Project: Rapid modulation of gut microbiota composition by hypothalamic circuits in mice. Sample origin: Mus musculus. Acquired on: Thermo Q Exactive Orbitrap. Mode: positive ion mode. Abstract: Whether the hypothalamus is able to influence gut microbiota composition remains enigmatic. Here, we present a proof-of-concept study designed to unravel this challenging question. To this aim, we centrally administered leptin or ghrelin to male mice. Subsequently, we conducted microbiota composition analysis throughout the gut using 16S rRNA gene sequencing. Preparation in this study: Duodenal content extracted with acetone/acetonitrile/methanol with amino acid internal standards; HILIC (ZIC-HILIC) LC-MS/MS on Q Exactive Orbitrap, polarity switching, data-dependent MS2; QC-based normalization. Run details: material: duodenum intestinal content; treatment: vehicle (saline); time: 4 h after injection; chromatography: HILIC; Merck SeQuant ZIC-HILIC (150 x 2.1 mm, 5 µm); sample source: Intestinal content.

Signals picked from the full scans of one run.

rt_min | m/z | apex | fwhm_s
1.53 | 119.0605 | 1.6e6 | 13
1.53 | 344.2612 | 1.2e6 | 13
1.53 | 164.0817 | 1.1e6 | 13
1.53 | 80.0493 | 6.1e5 | 13
1.53 | 344.2275 | 4.8e5 | 10
1.53 | 115.0500 | 4.7e5 | 13
1.53 | 83.0577 | 4.1e5 | 40
1.53 | 215.1387 | 3.5e5 | 13
1.53 | 112.0757 | 3.0e5 | 13
1.53 | 390.2046 | 1.6e5 | 16
1.53 | 489.2719 | 1.5e5 | 16
1.53 | 156.0768 | 1.1e5 | 19
1.59 | 314.2069 | 1.2e6 | 13
1.59 | 328.2226 | 9.7e5 | 16
1.59 | 217.1181 | 6.9e5 | 16
1.59 | 132.0655 | 5.2e5 | 13
1.59 | 401.2385 | 5.1e5 | 19
1.59 | 358.2330 | 4.5e5 | 26
1.59 | 473.2424 | 4.5e5 | 10
1.59 | 443.2862 | 4.0e5 | 13
1.59 | 362.1738 | 3.0e5 | 19
1.59 | 376.2227 | 2.3e5 | 16
1.59 | 439.2911 | 1.7e5 | 10
1.59 | 164.0374 | 5.9e4 | 16
1.64 | 385.2440 | 1.2e6 | 13
1.64 | 302.1706 | 1.0e6 | 10
1.64 | 388.2537 | 6.9e5 | 13
1.64 | 406.2331 | 6.4e5 | 13
1.64 | 344.2175 | 4.9e5 | 13
1.64 | 152.1069 | 4.5e5 | 16
1.64 | 246.1521 | 4.4e5 | 19
1.64 | 325.2117 | 4.4e5 | 13
1.64 | 170.1174 | 3.5e5 | 16
1.64 | 360.2123 | 2.8e5 | 19
1.64 | 208.0636 | 2.6e5 | 13
1.64 | 802.6758 | 1.7e5 | 10
1.64 | 128.1069 | 1.4e5 | 19
1.64 | 158.1175 | 9.1e4 | 69
1.64 | 89.0709 | 3.6e4 | 85
1.69 | 187.1076 | 1.6e6 | 13
1.69 | 427.2911 | 1.5e6 | 13
1.69 | 84.0807 | 1.3e6 | 118
1.69 | 340.0845 | 1.2e6 | 13
1.69 | 256.1023 | 1.1e6 | 10
1.69 | 193.1586 | 1.0e6 | 13
1.69 | 718.5804 | 8.7e5 | 10
1.69 | 357.1109 | 8.6e5 | 13
1.69 | 230.1650 | 3.8e5 | 13
1.69 | 255.0649 | 3.6e5 | 10
1.69 | 202.1073 | 3.4e5 | 13
1.69 | 135.1167 | 2.6e5 | 13
1.69 | 445.2651 | 2.5e5 | 13
1.69 | 229.1544 | 2.4e5 | 19
1.69 | 198.1124 | 2.0e5 | 13
1.69 | 227.1752 | 2.0e5 | 16
1.69 | 387.2231 | 1.2e5 | 16
1.69 | 455.2862 | 9.9e4 | 13
1.69 | 299.1388 | 7.8e4 | 23
1.69 | 267.1716 | 5.9e4 | 193
1.69 | 117.0739 | 5.3e4 | 128
1.75 | 144.9821 | 1.6e6 | 23
1.75 | 417.2160 | 8.9e5 | 13
1.75 | 146.9803 | 7.4e5 | 23
1.75 | 472.2760 | 6.6e5 | 13
1.75 | 243.1700 | 4.4e5 | 10
1.75 | 479.2495 | 3.7e5 | 16
1.75 | 415.2544 | 2.7e5 | 39
1.75 | 411.2597 | 7.0e4 | 13
1.75 | 373.2212 | 6.5e4 | 13
1.75 | 232.1369 | 5.7e4 | 16
1.75 | 204.0690 | 5.7e4 | 19
1.80 | 177.0658 | 1.5e6 | 10
1.80 | 533.3254 | 1.1e6 | 39
1.80 | 178.0895 | 1.0e6 | 13
1.80 | 376.1531 | 1.0e6 | 13
1.80 | 484.3627 | 5.5e5 | 19
1.80 | 432.2798 | 4.1e5 | 16
1.80 | 348.1581 | 3.2e5 | 13
1.80 | 290.1165 | 3.0e5 | 13
1.80 | 328.1858 | 1.9e5 | 13
1.80 | 301.1754 | 1.3e5 | 16
1.80 | 243.1336 | 1.3e5 | 13
1.80 | 357.2126 | 1.2e5 | 10
1.80 | 287.1599 | 1.0e5 | 16
1.80 | 314.1707 | 8.2e4 | 13
1.80 | 106.0524 | 7.3e4 | 53
1.86 | 464.3001 | 1.3e6 | 13
1.86 | 154.0498 | 4.7e5 | 13
1.86 | 245.1493 | 4.6e5 | 20
1.86 | 114.0913 | 2.6e5 | 16
1.86 | 227.1388 | 2.2e5 | 16
1.86 | 442.3156 | 1.9e5 | 26
1.86 | 127.0866 | 1.5e5 | 20
1.86 | 102.0550 | 1.1e5 | 16
1.86 | 316.1320 | 1.1e5 | 16
1.86 | 512.3426 | 8.8e4 | 32
1.86 | 586.3600 | 7.5e4 | 13
1.91 | 330.2019 | 1.4e6 | 13
1.91 | 291.1547 | 1.0e6 | 13
1.91 | 403.2005 | 9.6e5 | 10
1.91 | 176.0375 | 9.5e5 | 13
1.91 | 360.1948 | 8.8e5 | 16
1.91 | 114.0550 | 8.3e5 | 13
1.91 | 208.0637 | 8.2e5 | 10
1.91 | 190.0896 | 7.0e5 | 13
1.91 | 247.1286 | 4.9e5 | 16
1.91 | 390.2353 | 3.6e5 | 13
1.91 | 154.0614 | 3.1e5 | 13
1.91 | 199.1077 | 3.0e5 | 13
1.91 | 190.0532 | 2.9e5 | 13
1.91 | 360.2120 | 2.6e5 | 16
1.91 | 185.0920 | 2.5e5 | 13
1.91 | 457.3015 | 2.4e5 | 16
1.91 | 130.0612 | 2.4e5 | 13
1.91 | 224.0763 | 2.2e5 | 23
1.91 | 290.1416 | 1.9e5 | 20
1.91 | 401.2389 | 1.9e5 | 16
1.91 | 473.2968 | 1.8e5 | 20
1.91 | 234.1850 | 1.8e5 | 13
1.91 | 390.1688 | 1.8e5 | 26
1.91 | 358.1966 | 1.8e5 | 13
1.91 | 431.2320 | 1.8e5 | 16
1.91 | 161.0920 | 1.6e5 | 13
1.91 | 141.1134 | 1.4e5 | 59
1.91 | 277.1217 | 1.4e5 | 19
1.91 | 459.2809 | 1.4e5 | 16
1.91 | 230.1021 | 1.4e5 | 10
1.91 | 433.2113 | 1.3e5 | 19
1.91 | 500.3075 | 1.2e5 | 16
1.91 | 362.1377 | 1.1e5 | 16
1.91 | 214.1073 | 1.0e5 | 20
1.91 | 501.2911 | 1.0e5 | 16
1.91 | 457.2651 | 9.0e4 | 26
1.91 | 122.0845 | 8.1e4 | 52
1.91 | 419.1957 | 6.9e4 | 43
1.91 | 125.0709 | 5.6e4 | 144
1.96 | 286.1758 | 1.0e6 | 13
1.96 | 316.1863 | 4.6e5 | 16
1.96 | 177.1637 | 4.4e5 | 10
1.96 | 195.1743 | 4.2e5 | 10
1.96 | 176.0739 | 3.6e5 | 13
1.96 | 259.1649 | 3.0e5 | 23
1.96 | 255.1336 | 2.1e5 | 10
1.96 | 476.3062 | 1.8e5 | 26
1.96 | 413.2389 | 1.8e5 | 13
1.96 | 501.3351 | 1.8e5 | 13
1.96 | 213.1232 | 1.8e5 | 36
1.96 | 528.3385 | 1.7e5 | 13
1.96 | 470.2963 | 1.7e5 | 16
1.96 | 184.0604 | 1.6e5 | 10
1.96 | 514.3736 | 1.5e5 | 13
1.96 | 405.1794 | 1.2e5 | 13
1.96 | 85.0665 | 1.0e5 | 52
1.96 | 155.0814 | 9.8e4 | 16
1.96 | 372.2125 | 8.0e4 | 33
1.96 | 200.1281 | 6.8e4 | 16
1.96 | 515.2856 | 6.5e4 | 46
1.96 | 229.1181 | 5.1e4 | 26
1.96 | 97.0760 | 3.6e4 | 23
2.02 | 429.2703 | 1.2e6 | 13
2.02 | 417.2338 | 5.5e5 | 13
2.02 | 344.2175 | 3.4e5 | 13
2.02 | 173.1284 | 3.1e5 | 16
2.02 | 172.0967 | 2.6e5 | 23
2.02 | 166.1226 | 1.1e5 | 16
2.02 | 555.3493 | 9.3e4 | 27
2.02 | 504.2481 | 8.4e4 | 17
2.02 | 502.2865 | 4.7e4 | 23
2.02 | 168.1018 | 4.1e4 | 49
2.02 | 145.1083 | 3.7e4 | 163
2.07 | 480.3313 | 9.7e5 | 13
2.07 | 298.0964 | 8.8e5 | 10
2.07 | 844.6863 | 8.1e5 | 13
2.07 | 164.0738 | 5.1e5 | 10
2.07 | 190.1072 | 4.5e5 | 26
2.07 | 170.0810 | 4.2e5 | 17
2.07 | 425.2389 | 3.8e5 | 13
2.07 | 332.1635 | 3.8e5 | 20
2.07 | 334.1425 | 3.6e5 | 13
2.07 | 185.1283 | 3.6e5 | 13
2.07 | 472.2219 | 3.5e5 | 26
2.07 | 123.0854 | 3.0e5 | 20
2.07 | 155.1178 | 1.8e5 | 52
2.07 | 293.1491 | 1.6e5 | 13
2.07 | 399.2233 | 1.3e5 | 13
2.07 | 159.1127 | 1.2e5 | 13
2.07 | 320.1601 | 9.5e4 | 13
2.07 | 842.6706 | 8.9e4 | 13
2.07 | 182.1175 | 6.3e4 | 23
2.13 | 444.2447 | 1.6e6 | 13
2.13 | 551.2854 | 8.0e5 | 10
2.13 | 461.2713 | 7.1e5 | 13
2.13 | 183.1127 | 4.6e5 | 13
2.13 | 466.3159 | 3.2e5 | 17
2.13 | 483.3430 | 2.1e5 | 17
2.13 | 818.6705 | 1.6e5 | 17
2.13 | 342.2018 | 1.5e5 | 17
2.13 | 595.3773 | 1.2e5 | 17
2.13 | 441.2703 | 9.5e4 | 13
2.13 | 167.0736 | 7.9e4 | 23
2.13 | 261.1266 | 6.3e4 | 13
2.13 | 832.6851 | 4.6e4 | 17
2.18 | 291.1005 | 1.1e6 | 13
2.18 | 884.5428 | 4.7e5 | 13
2.18 | 139.1117 | 3.7e5 | 13
2.18 | 650.3893 | 2.8e5 | 13
2.18 | 447.2596 | 2.7e5 | 13
2.18 | 762.6077 | 2.6e5 | 13
2.18 | 389.1847 | 2.6e5 | 13
2.18 | 364.1863 | 2.3e5 | 17
2.18 | 169.0970 | 2.1e5 | 13
2.18 | 83.0803 | 1.9e5 | 30
2.18 | 790.6388 | 1.5e5 | 17
2.18 | 402.1687 | 1.2e5 | 10
2.18 | 158.0811 | 1.1e5 | 23
2.18 | 520.3327 | 1.1e5 | 13
2.18 | 82.0526 | 8.3e4 | 229
2.18 | 526.3583 | 7.3e4 | 13
2.18 | 180.1018 | 4.9e4 | 59
2.24 | 474.2378 | 1.6e6 | 13
2.24 | 526.3232 | 5.8e5 | 13
2.24 | 264.1075 | 2.1e5 | 13
2.24 | 597.3060 | 1.6e5 | 20
2.24 | 148.0967 | 1.1e5 | 17
2.24 | 571.4287 | 1.0e5 | 13
2.24 | 288.1550 | 9.3e4 | 27
2.24 | 615.3165 | 4.6e4 | 20
2.30 | 332.1811 | 4.2e5 | 17
2.30 | 141.1022 | 3.7e5 | 33
2.30 | 250.0933 | 2.4e5 | 20
2.30 | 246.0970 | 2.3e5 | 13
2.30 | 320.1270 | 2.2e5 | 10
2.30 | 138.0549 | 1.5e5 | 13
2.30 | 446.2063 | 1.3e5 | 10
2.30 | 226.1184 | 8.5e4 | 17
2.30 | 204.0866 | 7.6e4 | 33
2.30 | 158.0964 | 5.2e4 | 147
2.35 | 217.1182 | 1.2e6 | 13
2.35 | 836.5430 | 7.6e5 | 17
2.35 | 435.1904 | 6.8e5 | 10
2.35 | 272.1601 | 5.0e5 | 23
2.35 | 340.2302 | 4.4e5 | 13
2.35 | 104.1069 | 4.1e5 | 13
2.35 | 261.1442 | 4.0e5 | 13
2.35 | 110.0200 | 1.8e5 | 101
2.35 | 581.3653 | 1.7e5 | 17
2.35 | 277.0850 | 1.6e5 | 10
2.35 | 83.0811 | 1.6e5 | 20
2.35 | 134.0811 | 1.5e5 | 17
2.35 | 329.1525 | 1.4e5 | 20
2.35 | 282.1193 | 1.3e5 | 20
2.35 | 145.0971 | 1.3e5 | 20
2.35 | 394.1966 | 1.1e5 | 17
2.35 | 175.1481 | 9.9e4 | 10
2.35 | 126.0913 | 9.8e4 | 30
2.35 | 468.2812 | 7.4e4 | 23
2.35 | 200.0916 | 7.3e4 | 10
2.35 | 385.2721 | 5.9e4 | 20
2.35 | 269.1492 | 5.9e4 | 33
2.35 | 68.0496 | 3.5e4 | 46
2.41 | 248.1139 | 1.4e6 | 13
2.41 | 357.2128 | 9.9e5 | 17
2.41 | 258.1446 | 6.1e5 | 13
2.41 | 445.2653 | 3.9e5 | 13
2.41 | 162.0760 | 3.4e5 | 10
2.41 | 427.2549 | 3.2e5 | 13
2.41 | 482.3294 | 3.2e5 | 23
2.41 | 484.2761 | 2.6e5 | 13
2.41 | 176.0916 | 1.8e5 | 20
2.41 | 358.1972 | 1.4e5 | 17
2.41 | 360.2121 | 1.2e5 | 17
2.41 | 812.5421 | 9.5e4 | 13
2.41 | 392.1912 | 9.1e4 | 10
2.41 | 234.0793 | 8.6e4 | 13
2.41 | 429.2341 | 7.4e4 | 36
2.41 | 514.3218 | 7.1e4 | 30
2.41 | 448.2530 | 5.9e4 | 20
2.41 | 128.0818 | 3.5e4 | 59
2.46 | 399.2598 | 1.4e6 | 17
2.46 | 359.1920 | 1.3e6 | 13
2.46 | 100.0756 | 1.1e6 | 79
2.46 | 180.0879 | 9.5e5 | 13
2.46 | 371.2284 | 6.1e5 | 26
2.46 | 376.2187 | 3.9e5 | 13
2.46 | 161.0920 | 3.8e5 | 16
2.46 | 544.3127 | 3.0e5 | 23
2.46 | 486.2920 | 3.0e5 | 17
2.46 | 480.2773 | 2.8e5 | 20
2.46 | 388.1532 | 2.2e5 | 13
2.46 | 304.1321 | 1.4e5 | 13
2.46 | 593.4414 | 9.1e4 | 16
2.46 | 418.2227 | 8.1e4 | 23
2.46 | 564.3582 | 7.6e4 | 20
2.46 | 182.0811 | 7.4e4 | 82
2.46 | 374.1915 | 7.1e4 | 13
2.46 | 463.2217 | 6.8e4 | 16
2.46 | 383.2284 | 5.5e4 | 30
2.46 | 768.5513 | 5.5e4 | 26
2.46 | 814.5564 | 5.2e4 | 13
2.46 | 500.2839 | 4.9e4 | 23
2.46 | 640.4042 | 4.5e4 | 33
2.46 | 450.2694 | 4.2e4 | 20
2.46 | 297.1444 | 4.0e4 | 20
2.52 | 123.0854 | 6.8e5 | 13
2.52 | 362.1374 | 8.6e4 | 13
2.57 | 529.2938 | 9.5e5 | 16
2.57 | 256.1288 | 8.2e5 | 16
2.57 | 484.3126 | 6.5e5 | 13
2.57 | 88.0756 | 3.8e5 | 95
2.57 | 147.0763 | 3.5e5 | 13
2.57 | 524.3438 | 2.9e5 | 13
2.57 | 434.2378 | 2.6e5 | 16
2.57 | 185.0919 | 2.5e5 | 16
2.57 | 540.3379 | 2.1e5 | 16
2.57 | 129.0657 | 2.0e5 | 16
2.57 | 223.1691 | 1.6e5 | 23
2.57 | 770.5683 | 1.2e5 | 20
2.57 | 327.1655 | 9.6e4 | 29
2.57 | 626.3870 | 8.7e4 | 16
2.57 | 337.2723 | 8.3e4 | 26
2.57 | 443.2492 | 6.8e4 | 43
2.57 | 443.2853 | 6.4e4 | 20
2.57 | 573.3557 | 6.0e4 | 16
2.57 | 642.4198 | 5.5e4 | 20
2.57 | 306.2788 | 4.0e4 | 59
2.57 | 766.5363 | 3.9e4 | 13
2.57 | 160.0967 | 3.8e4 | 30
2.63 | 130.1590 | 1.2e6 | 125
2.63 | 321.1110 | 5.4e5 | 13
2.63 | 431.2493 | 4.6e5 | 13
2.63 | 292.1209 | 4.6e5 | 13
2.63 | 276.1009 | 4.6e5 | 10
2.63 | 512.3075 | 4.2e5 | 16
2.63 | 769.4809 | 3.6e5 | 13
2.63 | 788.5426 | 3.6e5 | 16
2.63 | 344.2175 | 3.5e5 | 10
2.63 | 105.0423 | 3.2e5 | 16
2.63 | 173.0848 | 3.0e5 | 13
2.63 | 420.2447 | 2.9e5 | 10
2.63 | 226.1435 | 2.9e5 | 16
2.63 | 332.1633 | 2.4e5 | 10
2.63 | 790.5576 | 2.3e5 | 13
2.63 | 442.2652 | 2.0e5 | 30
2.63 | 318.1655 | 2.0e5 | 13
2.63 | 114.0549 | 2.0e5 | 16
2.63 | 146.0270 | 1.9e5 | 26
2.63 | 284.1601 | 1.8e5 | 16
2.63 | 742.5373 | 1.7e5 | 16
2.63 | 566.2225 | 1.7e5 | 13
2.63 | 401.2389 | 1.6e5 | 16
2.63 | 375.1691 | 1.6e5 | 16
2.63 | 372.2318 | 1.3e5 | 23
2.63 | 168.0654 | 1.2e5 | 13
2.63 | 411.2597 | 1.1e5 | 16
2.63 | 144.0655 | 1.0e5 | 26
2.63 | 744.5524 | 1.0e5 | 16
2.63 | 118.0684 | 1.0e5 | 16
2.63 | 255.1336 | 9.7e4 | 16
2.63 | 461.2599 | 8.0e4 | 29
2.63 | 512.2674 | 8.0e4 | 13
2.63 | 344.1811 | 7.1e4 | 20
2.63 | 115.0865 | 7.0e4 | 108
2.63 | 97.0759 | 4.9e4 | 56
2.63 | 472.2764 | 4.5e4 | 16
2.63 | 210.1123 | 4.2e4 | 43
2.63 | 146.1175 | 3.8e4 | 63
2.63 | 123.0996 | 3.7e4 | 63
2.63 | 132.0767 | 3.6e4 | 26
2.63 | 115.0631 | 3.5e4 | 56
2.68 | 189.0868 | 8.6e5 | 13
2.68 | 513.2980 | 3.3e5 | 29
2.68 | 666.3839 | 2.6e5 | 13
2.68 | 511.3321 | 1.8e5 | 23
2.68 | 139.0501 | 1.6e5 | 13
2.68 | 494.3109 | 1.6e5 | 13
2.68 | 150.0772 | 9.2e4 | 16
2.68 | 628.4042 | 8.1e4 | 16
2.68 | 488.2706 | 5.7e4 | 16
2.74 | 499.2914 | 5.5e5 | 33
2.74 | 152.0541 | 2.4e5 | 13
2.74 | 448.3050 | 2.4e5 | 13
2.74 | 430.2945 | 2.1e5 | 16
2.74 | 132.0477 | 1.7e5 | 13
2.74 | 309.0746 | 8.9e4 | 13
2.74 | 360.1759 | 7.8e4 | 13
2.74 | 518.3140 | 5.6e4 | 20
2.79 | 416.2132 | 1.5e6 | 13
2.79 | 130.0498 | 1.1e6 | 13
2.79 | 433.2402 | 6.0e5 | 13
2.79 | 498.3245 | 3.4e5 | 13
2.79 | 300.1913 | 3.2e5 | 23
2.79 | 67.0418 | 3.1e5 | 118
2.79 | 447.2595 | 2.9e5 | 13
2.79 | 245.0951 | 2.6e5 | 16
2.79 | 532.2932 | 2.2e5 | 16
2.79 | 746.5686 | 1.8e5 | 23
2.79 | 171.0761 | 1.4e5 | 16
2.79 | 346.1964 | 1.4e5 | 23
2.79 | 335.2115 | 8.6e4 | 13
2.79 | 388.2071 | 8.5e4 | 29
